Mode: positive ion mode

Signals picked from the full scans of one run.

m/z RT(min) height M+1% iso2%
806.539 17.45 3.4e2 46 -
614.474 17.45 3.2e2 - -
728.558 17.45 3.2e2 50 24
613.468 17.45 2.9e2 - -
618.563 17.45 2.3e2 - -
632.580 17.45 2.1e2 - -
454.371 17.45 2.0e2 - -
596.581 17.45 1.9e2 - -
771.435 17.45 1.7e2 - -
813.457 17.45 1.6e2 55 -
862.572 17.45 1.6e2 - -
615.490 17.45 1.6e2 - -
656.554 17.45 1.5e2 - -
591.533 17.45 1.5e2 - -
662.625 17.45 1.5e2 - -
684.540 17.47 3.3e2 52 -
396.322 17.47 1.7e2 - -
568.555 17.48 1.7e2 - -
505.424 17.48 1.4e2 - -
517.414 17.48 1.4e2 - -
640.516 17.49 3.0e2 56 -
550.506 17.49 2.5e2 - -
700.584 17.49 1.8e2 - -
648.604 17.49 1.8e2 - -
573.455 17.49 1.5e2 - -
614.487 17.50 2.5e2 - -
699.566 17.50 1.8e2 - -
650.622 17.50 1.6e2 - -
616.550 17.50 1.6e2 - -
598.495 17.50 1.5e2 - -
596.490 17.51 2.4e2 - -
566.526 17.52 2.5e2 - -
636.607 17.52 1.9e2 - -
586.473 17.52 1.8e2 - -
557.437 17.52 1.7e2 - -
513.399 17.52 1.4e2 - -
552.494 17.53 3.5e2 - -
529.407 17.54 1.6e2 - -
508.455 17.55 2.2e2 - -
524.489 17.55 2.1e2 - -
510.475 17.55 1.7e2 - -
662.611 17.55 1.5e2 53 -
523.474 17.55 1.5e2 - -
522.474 17.55 2.3e2 - -
454.372 17.55 2.0e2 - -
610.589 17.55 1.6e2 - -
478.416 17.55 1.5e2 - -
469.386 17.55 1.5e2 - -
523.466 17.55 1.4e2 - -
565.514 17.55 1.4e2 - -
684.559 17.56 1.9e2 56 -
615.499 17.56 1.5e2 - -
494.443 17.57 1.6e2 - -
496.457 17.57 1.5e2 - -
556.436 17.58 1.5e2 - -
506.439 17.58 1.5e2 - -
537.491 17.58 1.4e2 - -
102.126 17.59 2.2e2 - -
776.198 17.61 6.8e2 70 61
146.979 17.61 3.6e2 - -
790.213 17.61 2.7e2 66 68
401.274 17.61 2.5e2 32 -
782.157 17.61 2.3e2 80 35
357.250 17.61 2.2e2 27 -
445.303 17.62 2.5e2 - -
636.603 17.63 1.8e2 - -
650.613 17.66 1.7e2 - -
584.475 17.66 1.5e2 - -
565.506 17.67 1.7e2 - -
642.538 17.67 1.4e2 - -
568.541 17.68 1.5e2 - -
556.440 17.68 1.4e2 - -
628.524 17.69 1.6e2 - -
468.395 17.70 2.0e2 - -
529.412 17.70 1.9e2 - -
588.517 17.70 1.8e2 - -
517.409 17.70 1.5e2 - -
650.620 17.71 1.6e2 - -
615.497 17.71 1.6e2 - -
554.534 17.71 1.6e2 - -
596.582 17.71 1.5e2 - -
605.542 17.71 1.5e2 - -
518.442 17.71 1.5e2 - -
561.483 17.71 1.4e2 - -
454.367 17.72 2.4e2 - -
566.535 17.72 2.3e2 - -
580.542 17.72 2.3e2 - -
634.594 17.72 2.1e2 - -
646.589 17.72 1.8e2 - -
509.454 17.72 1.6e2 - -
498.383 17.72 1.6e2 - -
630.559 17.72 1.6e2 54 -
616.551 17.72 1.5e2 - -
656.547 17.72 1.5e2 - -
547.473 17.72 1.5e2 - -
593.550 17.72 1.4e2 - -
580.550 17.72 2.3e2 - -
585.457 17.72 1.5e2 - -
492.428 17.72 1.4e2 - -
540.526 17.72 1.4e2 - -
519.441 17.72 1.4e2 - -
551.500 17.73 1.6e2 - -
642.553 17.73 1.5e2 - -
571.456 17.73 1.4e2 - -
522.469 17.74 2.1e2 - -
534.476 17.74 2.1e2 - -
524.490 17.74 2.0e2 - -
622.594 17.74 2.0e2 - -
510.472 17.74 1.8e2 - -
520.459 17.74 1.8e2 - -
573.453 17.74 1.7e2 - -
648.607 17.74 1.7e2 - -
506.442 17.74 1.7e2 - -
542.418 17.74 1.6e2 - -
607.556 17.74 1.5e2 - -
563.504 17.74 1.5e2 - -
614.497 17.75 2.4e2 - -
574.504 17.75 2.0e2 - -
556.431 17.75 1.5e2 - -
526.410 17.75 1.5e2 - -
396.321 17.75 1.5e2 - -
503.400 17.75 1.5e2 - -
552.515 17.76 2.5e2 50 -
528.398 17.76 2.5e2 - -
482.413 17.76 2.1e2 - -
602.530 17.76 2.0e2 - -
632.584 17.76 1.9e2 - -
700.570 17.76 1.8e2 - -
699.570 17.76 1.6e2 - -
535.468 17.76 1.5e2 - -
601.488 17.76 1.5e2 - -
591.526 17.76 1.5e2 - -
582.567 17.76 1.5e2 37 -
614.486 17.77 2.3e2 - -
600.485 17.77 1.9e2 - -
521.455 17.77 1.6e2 - -
656.537 17.77 1.9e2 - -
630.554 17.77 1.5e2 - -
531.431 17.77 1.5e2 - -
144.978 17.79 5.7e2 - -
103.955 17.79 2.3e2 - -
527.829 17.79 1.7e2 - -
486.804 17.80 3.2e2 36 -
490.796 17.81 1.7e3 28 -
449.775 17.81 7.3e2 28 14
467.784 17.81 6.6e2 - -
140.994 17.81 6.3e2 - -
139.985 17.81 5.9e2 - -
190.978 17.81 5.5e2 - -
310.871 17.81 4.7e2 - -
453.774 17.81 4.5e2 - -
494.795 17.81 4.2e2 33 -
488.804 17.81 4.0e2 - -
102.507 17.82 7.0e2 - -
336.866 17.82 6.3e2 - -
112.015 17.82 5.1e2 - -
334.869 17.82 5.0e2 - -
103.506 17.82 4.3e2 - -
192.974 17.82 4.0e2 - -
123.955 17.82 3.6e2 - -
152.951 17.82 3.4e2 - -
194.975 17.82 3.2e2 - -
104.506 17.82 3.2e2 - -
107.962 17.82 2.3e2 - -
115.967 17.82 1.5e2 - -
111.017 17.83 6.8e2 - -
139.923 17.83 5.1e2 - -
141.921 17.83 4.6e2 - -
180.951 17.83 4.1e2 - -
143.920 17.83 3.5e2 - -
223.987 17.83 2.4e2 - -
285.852 17.83 1.6e2 - -
158.002 17.83 1.5e2 - -
172.954 17.84 7.1e2 - -
131.929 17.84 4.0e2 8 -
284.829 17.84 1.8e2 - -
146.980 17.84 1.7e2 - -
144.983 17.85 2.6e2 - -
300.888 17.86 1.5e2 - -
182.980 17.88 6.1e2 15 -
110.016 17.89 4.9e2 - -
130.965 17.90 3.8e2 - -
149.952 17.90 3.4e2 - -
128.951 17.90 2.8e2 - -
295.875 17.90 1.9e2 - -
303.876 17.90 1.4e2 - -
151.951 17.91 2.0e2 - -
158.958 17.92 7.2e2 - -
111.975 17.92 2.1e2 - -
154.987 17.95 4.5e2 - -
139.965 17.95 1.5e2 - -
258.879 17.96 3.7e2 - -
141.952 17.97 9.5e2 - -
113.958 17.97 8.3e2 - -
142.962 18.00 1.5e2 - -
159.968 18.01 1.7e2 - -
287.881 18.04 4.1e2 - -
363.778 18.04 1.4e2 - -
246.858 18.05 3.2e2 11 -
111.970 18.08 1.6e2 - -
